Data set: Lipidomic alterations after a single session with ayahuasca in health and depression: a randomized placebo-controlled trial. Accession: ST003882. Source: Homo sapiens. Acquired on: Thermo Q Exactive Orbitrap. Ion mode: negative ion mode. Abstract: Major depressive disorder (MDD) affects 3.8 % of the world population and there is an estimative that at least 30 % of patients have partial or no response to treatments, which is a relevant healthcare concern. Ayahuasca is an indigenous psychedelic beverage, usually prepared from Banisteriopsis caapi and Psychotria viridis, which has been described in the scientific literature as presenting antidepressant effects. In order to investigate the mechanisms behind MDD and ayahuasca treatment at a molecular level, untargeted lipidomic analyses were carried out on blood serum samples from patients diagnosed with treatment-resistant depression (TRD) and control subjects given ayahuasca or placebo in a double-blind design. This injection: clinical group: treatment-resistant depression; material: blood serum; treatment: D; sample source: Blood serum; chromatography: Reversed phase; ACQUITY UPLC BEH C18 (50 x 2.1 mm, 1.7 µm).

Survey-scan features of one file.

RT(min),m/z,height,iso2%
0.77,175.0611,1.5e5,-
0.77,177.0404,1.5e5,-
0.77,410.7320,1.5e5,-
0.77,412.7289,1.4e5,-
0.77,259.1188,1.4e5,-
0.77,159.0298,1.4e5,-
0.77,188.0064,1.3e5,-
0.77,219.0874,1.3e5,-
0.77,257.1760,1.3e5,-
0.77,468.6908,1.2e5,-
0.77,287.1136,1.2e5,-
0.77,178.8976,1.1e5,-
0.77,444.6736,1.1e5,-
0.77,470.6873,1.1e5,-
0.77,285.2071,1.1e5,-
0.77,301.1292,1.0e5,-
0.77,289.1295,1.0e5,-
0.77,301.1656,1.0e5,-
0.77,229.0716,1.0e5,-
0.77,224.9796,9.1e4,-
0.77,259.1551,8.9e4,-
0.77,357.0075,8.9e4,-
0.77,345.1554,8.4e4,-
0.77,185.0442,8.0e4,-
0.77,287.1502,7.9e4,-
0.77,255.1602,7.8e4,-
0.78,178.9631,4.1e5,-
0.78,165.0192,3.8e5,-
0.78,165.0053,3.8e5,-
0.78,210.9382,3.8e5,-
0.78,182.0320,3.4e5,-
0.78,369.1740,3.2e5,-
0.78,229.0539,2.3e5,-
0.78,227.0925,2.0e5,-
0.78,171.0661,2.0e5,-
0.78,273.1346,1.9e5,-
0.78,258.9162,1.9e5,-
0.78,445.2077,1.4e5,-
0.78,181.0506,1.3e5,-
0.78,127.0764,1.2e5,-
0.78,225.0626,1.1e5,-
0.78,575.2698,1.1e5,-
0.78,220.9414,1.0e5,-
0.78,560.5907,1.0e5,-
0.78,359.1710,1.0e5,-
0.78,208.8558,8.9e4,-
0.79,270.8983,4.5e5,-
0.79,412.8736,3.2e5,-
0.79,336.8933,2.7e5,-
0.79,230.9165,1.8e5,-
0.79,290.8832,1.7e5,-
0.79,198.9754,1.5e5,-
0.79,350.8499,1.5e5,-
0.79,397.2052,1.4e5,-
0.79,372.8861,1.1e5,-
0.79,163.0400,9.5e4,-
0.79,371.1701,8.4e4,-
0.80,271.9848,2.9e5,-
0.80,424.8562,2.6e5,-
0.80,315.1448,2.6e5,-
0.80,380.0325,2.3e5,-
0.80,267.1237,2.3e5,-
0.80,131.0713,1.4e5,-
0.80,117.0193,1.4e5,-
0.80,362.9817,1.2e5,-
0.80,406.9358,9.4e4,-
0.82,282.9481,2.1e5,-
0.82,360.9489,9.9e4,-
0.83,209.9689,4.2e5,-
0.83,185.0819,3.7e5,-
0.83,233.9782,1.7e5,-
0.83,125.9001,1.1e5,-
0.84,141.0109,4.4e5,-
0.84,469.0290,1.4e5,-
0.84,103.0401,1.2e5,-
0.84,159.1025,1.2e5,-
0.84,149.0607,1.2e5,-
0.84,345.0154,1.1e5,-
0.84,117.0557,1.0e5,-
0.84,137.0356,9.3e4,-
0.84,155.1077,8.7e4,-
0.84,163.0764,8.6e4,-
0.85,311.1402,2.6e5,-
0.85,291.0075,1.8e5,-
0.85,309.1706,1.6e5,-
0.85,146.9598,1.5e5,-
0.85,389.0764,1.2e5,-
0.85,463.0123,7.9e4,-
0.85,537.3465,7.6e4,-
0.86,146.0458,3.0e5,-
0.86,242.1761,2.8e5,-
0.86,478.9337,2.3e5,-
0.86,449.1499,1.9e5,-
0.86,447.1341,1.1e5,-
0.86,141.0259,1.0e5,-
0.86,315.1810,7.9e4,-
0.88,269.1312,3.7e5,-
0.88,375.1786,3.4e5,-
0.88,236.1054,2.5e5,-
0.88,221.1547,1.8e5,-
0.88,378.1533,1.5e5,-
0.88,297.0079,1.4e5,-
0.88,440.9489,1.3e5,-
0.88,146.9706,1.3e5,-
0.88,435.8609,1.2e5,-
0.88,187.1339,1.0e5,-
0.88,275.9712,8.4e4,-
0.88,146.9579,7.2e4,-
0.89,144.0277,2.0e5,-
0.89,146.9720,1.7e5,-
0.89,220.1464,1.2e5,-
0.89,146.9828,1.1e5,-
0.89,195.1389,1.1e5,-
0.89,312.1437,7.7e4,-
0.90,151.0260,2.9e5,-
0.90,239.1288,2.5e5,-
0.90,140.9720,2.3e5,-
0.90,174.0019,2.2e5,-
0.90,376.8912,1.3e5,-
0.90,263.0124,1.1e5,-
0.90,178.0953,9.8e4,-
0.90,116.0798,8.9e4,-
0.90,243.1712,7.9e4,-
0.90,449.0975,7.8e4,-
0.91,332.8838,1.4e5,-
0.91,176.9837,9.1e4,-
0.93,418.9670,1.9e5,-
0.93,306.0265,1.8e5,-
0.93,172.9653,1.0e5,-
0.93,262.9895,8.4e4,-
0.93,374.9487,7.8e4,-
0.93,416.8836,7.7e4,-
0.93,257.0519,7.5e4,-
0.93,141.0278,7.5e4,-
0.94,278.0005,2.9e5,-
0.94,307.9928,1.8e5,-
0.94,125.9000,1.2e5,-
0.94,341.1085,9.3e4,-
0.94,400.1457,8.8e4,-
0.95,358.9453,2.8e5,-
0.95,131.0350,2.4e5,-
0.95,224.0232,2.2e5,-
0.95,243.0620,2.1e5,-
0.95,263.0179,1.8e5,-
0.95,321.0802,1.5e5,-
0.95,306.0578,1.4e5,-
0.95,293.0489,1.3e5,-
0.95,163.0612,1.1e5,-
0.95,225.0616,9.7e4,-
0.95,267.0734,9.4e4,-
0.95,327.0004,8.4e4,-
0.95,249.1495,7.7e4,-
0.96,171.0274,3.0e5,-
0.96,199.0379,2.7e5,-
0.96,279.0390,2.2e5,-
0.96,141.0628,2.1e5,-
0.96,149.0454,2.0e5,-
0.96,396.8762,1.4e5,-
0.96,500.9158,1.2e5,-
0.96,373.0102,9.9e4,-
0.96,183.0330,9.8e4,-
0.96,616.8229,7.9e4,-
0.96,125.0243,7.9e4,-
0.96,214.8327,7.4e4,-
0.97,124.0073,2.6e5,-
0.97,496.8898,1.6e5,-
0.97,277.1809,1.0e5,-
0.97,452.0721,9.1e4,-
0.97,319.0337,8.8e4,-
0.97,388.0294,8.5e4,-
0.99,169.1234,1.7e5,-
0.99,165.0409,1.0e5,-
0.99,300.9119,9.0e4,-
0.99,197.0680,8.1e4,-
0.99,303.1447,7.2e4,-
1.00,141.0243,2.2e5,-
1.00,467.1917,2.1e5,-
1.00,135.0313,1.7e5,-
1.00,141.0338,8.5e4,-
1.00,283.1188,7.1e4,-
1.01,181.0717,2.1e5,-
1.01,136.0166,2.1e5,-
1.01,217.0480,2.0e5,-
1.01,666.0591,1.6e5,-
1.01,317.1604,1.0e5,-
1.01,371.1702,1.0e5,-
1.01,182.9884,8.1e4,-
1.01,313.1291,7.6e4,-
1.01,449.0976,7.0e4,-
1.02,151.0400,3.9e5,-
1.02,141.0607,2.4e5,-
1.02,213.0557,8.7e4,-
1.02,313.2385,7.7e4,-
1.04,375.1811,3.3e5,-
1.04,277.1081,2.8e5,-
1.04,517.2049,1.1e5,-
1.04,301.1444,8.7e4,-
1.04,111.0200,7.3e4,-
1.05,357.1554,4.1e5,-
1.05,181.0094,1.6e5,-
